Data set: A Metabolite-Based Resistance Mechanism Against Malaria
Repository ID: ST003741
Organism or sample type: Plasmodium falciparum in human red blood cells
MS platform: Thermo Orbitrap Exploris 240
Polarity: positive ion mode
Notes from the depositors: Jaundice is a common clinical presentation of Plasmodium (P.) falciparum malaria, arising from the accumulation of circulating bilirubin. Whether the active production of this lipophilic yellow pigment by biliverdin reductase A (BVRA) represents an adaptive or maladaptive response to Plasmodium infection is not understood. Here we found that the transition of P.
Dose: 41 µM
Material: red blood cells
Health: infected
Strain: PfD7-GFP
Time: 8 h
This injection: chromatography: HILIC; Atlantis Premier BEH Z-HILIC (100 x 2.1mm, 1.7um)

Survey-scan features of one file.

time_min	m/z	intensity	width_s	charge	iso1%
8.53	892.7807	6.6e4	5	-	-
8.53	697.8484	6.1e4	8	-	-
8.53	834.3233	5.5e4	5	-	-
8.55	896.7948	2.5e5	7	1	42
8.55	799.8290	1.4e5	7	-	-
8.55	862.8011	1.2e5	8	-	-
8.55	731.8415	1.0e5	6	1	65
8.55	858.7857	8.5e4	7	-	-
8.55	226.9373	7.9e4	7	-	-
8.57	867.8155	1.2e5	8	-	-
8.57	872.8305	1.1e5	6	-	-
8.57	804.8426	9.7e4	8	-	-
8.57	800.3300	5.7e4	4	-	-
8.58	833.8224	1.3e5	7	-	-
8.60	64.0168	6.1e4	6	-	-
8.61	320.1324	6.6e4	6	-	-
8.61	146.0810	6.5e4	68	-	-
8.63	261.1304	3.4e5	13	1	10
8.63	118.0860	2.3e5	7	-	-
8.63	79.0211	1.5e5	213	-	-
8.63	305.1565	1.1e5	14	-	-
8.63	273.1669	7.6e4	20	-	-
8.64	217.1043	3.4e5	17	-	-
8.64	116.0704	2.0e5	42	1	7
8.64	173.0781	2.0e5	18	1	8
8.64	250.0408	1.3e5	6	-	-
8.64	136.0616	1.2e5	69	-	-
8.64	215.1250	5.9e4	20	-	-
8.66	144.1017	2.1e5	8	1	10
8.66	331.2086	6.6e4	24	-	-
8.66	250.1773	6.1e4	18	-	-
8.67	146.1650	4.3e5	46	-	-
8.67	514.8742	9.0e4	13	-	-
8.69	194.1173	3.4e5	58	-	-
8.70	378.8997	1.3e5	15	-	-
8.70	310.9123	9.2e4	18	-	-
8.70	349.8915	9.0e4	19	-	-
8.72	132.1017	4.9e5	19	-	-
8.72	446.8870	1.1e5	15	-	-
8.72	436.8582	7.3e4	12	-	-
8.72	166.0860	7.1e4	21	-	-
8.72	417.8788	6.9e4	19	-	-
8.72	368.8709	5.9e4	15	-	-
8.73	242.9251	2.8e5	23	-	-
8.73	69.0446	6.6e4	106	-	-
8.75	306.8943	6.0e4	23	-	-
8.77	261.1441	1.8e5	7	1	14
8.77	305.1478	1.3e5	8	1	11
8.78	113.1071	3.3e5	27	-	-
8.80	130.1588	2.9e5	23	1	11
8.80	88.0755	2.1e5	43	-	-
8.80	232.8963	1.2e5	18	-	-
8.80	117.1384	6.8e4	58	-	-
8.83	187.1074	6.7e4	6	-	-
8.83	112.0948	6.6e4	59	-	-
8.84	115.1228	3.3e5	26	-	-
8.84	245.1064	2.0e5	11	1	8
8.84	274.0853	1.1e5	11	1	13
8.84	143.1541	9.9e4	60	-	-
8.86	230.0955	1.5e5	8	1	11
8.87	171.1489	2.1e5	29	-	-
8.87	312.0039	7.5e4	11	-	-
8.89	118.0860	3.5e5	16	-	-
8.89	170.0324	3.0e5	3	-	-
8.89	129.1021	1.1e5	38	-	-
8.89	253.1214	6.2e4	11	-	-
8.89	267.0884	5.8e4	8	-	-
8.92	184.9853	2.2e5	21	-	-
8.92	278.1231	1.1e5	13	1	15
8.93	176.0292	2.9e5	11	1	5
8.93	244.0166	6.6e4	11	-	-
8.93	277.1044	5.8e4	54	-	-
8.97	86.0599	6.9e4	12	-	-
8.97	247.1286	5.8e4	6	-	-
9.00	406.1315	1.6e5	8	1	18
9.00	312.0151	1.2e5	14	-	-
9.00	247.1398	1.1e5	10	1	19
9.00	132.0716	8.3e4	10	-	-
9.00	422.1053	7.8e4	7	-	-
9.00	384.1497	6.9e4	11	-	-
9.03	133.0735	3.0e5	9	1	6
9.03	509.2469	1.5e5	11	-	-
9.03	378.1776	9.3e4	13	1	16
9.03	260.0017	5.6e4	12	-	-
9.04	416.1971	4.7e5	9	1	11
9.04	307.1097	4.1e5	10	-	-
9.04	136.0479	4.0e5	12	1	7
9.04	64.0157	3.9e5	37	-	-
9.04	118.0861	3.5e5	32	-	-
9.04	114.0660	3.2e5	30	-	-
9.04	438.1790	3.0e5	9	1	13
9.04	192.0143	2.2e5	12	-	-
9.04	329.0916	2.0e5	11	1	11
9.04	244.0278	1.7e5	13	-	-
9.04	547.2663	9.8e4	9	1	23
9.04	460.1609	9.2e4	10	-	-
9.04	569.2481	7.1e4	10	1	30
9.04	323.0836	6.8e4	11	-	-
9.06	115.1228	3.0e5	5	-	-
9.06	113.1071	2.9e5	6	-	-
9.06	152.0219	1.1e5	12	-	-
9.06	249.1554	6.8e4	11	-	-
9.06	233.9988	6.2e4	13	1	21
9.06	397.0789	5.8e4	10	-	-
9.07	184.9852	2.4e5	6	-	-
9.09	94.0619	1.5e5	9	-	-
9.09	120.0653	1.2e5	4	-	-
9.09	134.0186	9.0e4	12	-	-
9.09	400.1595	8.6e4	13	-	-
9.10	158.9638	5.6e4	7	-	-
9.12	263.0823	3.9e5	15	1	8
9.12	115.1228	3.6e5	28	-	-
9.12	247.1084	3.0e5	20	1	8
9.12	167.1540	1.0e5	73	-	-
9.12	162.1123	7.6e4	33	-	-
9.14	256.1752	8.0e4	59	-	-
9.18	122.0810	1.3e5	9	-	-
9.20	130.1588	2.7e5	31	-	-
9.20	126.0217	1.1e5	8	-	-
9.21	300.0039	9.2e4	12	-	-
9.21	169.9856	8.5e4	8	-	-
9.21	156.1493	5.9e4	59	-	-
9.23	164.0292	3.9e5	11	1	5
9.23	124.0787	1.8e5	10	-	-
9.23	305.0693	8.5e4	8	1	9
9.23	232.0166	6.9e4	12	-	-
9.24	180.0031	1.5e5	11	-	-
9.24	168.0426	8.8e4	10	-	-
9.24	102.0548	7.9e4	10	-	-
9.26	129.0657	2.5e5	10	1	7
9.28	100.1119	1.1e5	63	-	-
9.35	185.9831	2.1e5	54	-	-
9.35	97.0758	6.1e4	62	-	-
9.37	265.2020	8.6e4	10	1	24
9.40	113.1071	3.5e5	33	-	-
9.40	184.1805	1.8e5	60	-	-
9.40	114.0911	1.0e5	61	-	-
9.41	102.1275	1.6e5	56	-	-
9.44	385.1285	7.9e4	8	1	17
9.44	284.2064	7.1e4	51	-	-
9.46	210.1962	7.7e4	59	-	-
9.49	182.1649	1.4e5	62	-	-
9.49	240.1803	8.1e4	48	-	-
9.51	167.0126	6.6e4	47	-	-
9.54	184.9853	2.5e5	36	-	-
9.54	88.0755	2.3e5	15	-	-
9.54	247.1083	1.5e5	5	-	-
9.55	114.0660	3.5e5	108	-	-
9.55	327.1294	8.8e4	10	-	-
9.55	368.2191	8.1e4	5	-	-
9.55	70.0650	7.4e4	63	-	-
9.55	250.1775	6.2e4	3	-	-
9.55	352.2452	6.2e4	4	-	-
9.55	190.1257	6.0e4	63	-	-
9.57	299.0433	4.7e5	5	-	-
9.57	351.0568	1.5e5	6	-	-
9.57	616.1756	1.4e5	62	-	-
9.57	543.1496	1.4e5	4	-	-
9.57	186.9807	1.2e5	58	-	-
9.57	559.1234	9.5e4	3	-	-
9.57	317.0070	8.0e4	4	-	-
9.57	367.0305	8.0e4	5	-	-
9.57	494.8109	7.1e4	43	-	-
9.57	186.2214	5.6e4	3	-	-
9.58	537.1419	2.7e5	4	-	-
9.58	555.1050	1.6e5	5	-	-
9.58	102.1275	1.6e5	9	-	-
9.58	552.0974	1.6e5	5	-	-
9.58	268.1037	1.3e5	211	-	-
9.58	360.0044	9.2e4	5	-	-
9.58	225.1265	7.8e4	53	-	-
9.58	523.1630	7.7e4	3	-	-
9.58	245.1139	5.9e4	3	-	-
9.58	187.1261	5.6e4	33	-	-
9.60	756.2599	3.4e5	4	-	-
9.60	88.0755	3.1e5	11	-	-
9.60	629.2254	2.9e5	4	-	-
9.60	775.2396	1.8e5	4	-	-
9.60	262.0867	1.2e5	5	-	-
9.60	300.2012	9.1e4	59	-	-
9.60	298.1541	8.5e4	4	-	-
9.61	748.2745	4.1e5	4	2	70
9.61	864.3201	3.7e5	7	2	91
9.61	83.0602	3.2e5	35	-	-
9.61	302.1140	2.1e5	6	-	-
9.61	518.1597	1.5e5	4	-	-
9.61	333.0436	6.3e4	5	-	-
9.63	166.0529	4.7e5	6	-	-
9.63	755.2544	4.4e5	15	-	-
9.63	404.1513	3.9e5	8	-	-
9.63	81.9210	3.9e5	6	-	-
9.63	171.1489	2.6e5	49	-	-
9.63	541.1143	2.4e5	9	-	-
9.63	774.2191	2.0e5	13	1	76
9.64	740.2825	4.2e5	8	-	-
9.64	265.1019	3.7e5	15	-	-
9.64	760.3599	2.7e5	15	-	-
9.64	172.0668	2.1e5	12	-	-
9.66	285.1667	5.4e5	18	-	-
9.66	239.1224	4.2e5	5	-	-
